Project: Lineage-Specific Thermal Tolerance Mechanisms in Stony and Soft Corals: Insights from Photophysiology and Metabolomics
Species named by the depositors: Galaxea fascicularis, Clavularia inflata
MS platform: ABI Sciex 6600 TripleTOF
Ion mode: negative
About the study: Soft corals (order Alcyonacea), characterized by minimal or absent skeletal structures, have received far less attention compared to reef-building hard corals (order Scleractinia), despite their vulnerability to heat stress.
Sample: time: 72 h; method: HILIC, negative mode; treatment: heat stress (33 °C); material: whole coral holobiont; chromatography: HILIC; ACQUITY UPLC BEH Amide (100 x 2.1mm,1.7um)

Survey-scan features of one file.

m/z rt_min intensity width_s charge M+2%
734.181 2.61 2.8e4 4 1 18
553.267 2.61 1.7e4 4 1 -
917.508 2.61 1.1e4 4 1 -
419.085 2.61 8.2e3 2 - -
500.179 2.61 7.6e3 2 - -
658.148 2.61 5.7e3 6 - -
731.163 2.61 5.5e3 5 1 -
795.211 2.61 5.1e3 2 - -
857.164 2.61 5.0e3 4 - -
705.126 2.61 3.8e3 5 - -
638.433 2.61 2.8e3 2 - -
577.322 2.62 2.7e4 4 1 -
641.110 2.62 2.4e4 4 1 -
703.118 2.62 2.2e4 3 - -
531.166 2.62 1.9e4 4 1 20
701.115 2.62 1.9e4 3 1 -
671.183 2.62 1.1e4 4 - -
661.151 2.62 6.2e3 4 1 -
1168.506 2.62 6.0e3 6 - -
912.269 2.62 4.0e3 2 - -
1091.458 2.63 1.8e4 2 1 -
873.339 2.63 7.7e3 5 - -
550.310 2.63 5.4e3 4 - -
958.276 2.63 4.2e3 3 - -
895.516 2.65 1.4e4 4 1 -
229.064 2.65 5.3e3 5 - -
675.140 2.65 4.5e3 5 - -
397.139 2.65 2.8e3 3 - -
1023.510 2.65 2.7e3 12 - -
911.250 2.65 2.6e3 3 - -
915.252 2.65 2.4e3 3 - -
648.458 2.66 1.7e4 2 - -
575.180 2.66 7.5e3 2 - -
893.497 2.66 6.1e3 4 - -
356.123 2.66 5.1e3 7 - -
579.187 2.66 5.0e3 2 - -
335.160 2.66 4.6e3 3 - -
242.066 2.66 4.2e3 4 - -
452.093 2.66 2.9e3 5 - -
1025.518 2.67 1.2e4 5 1 55
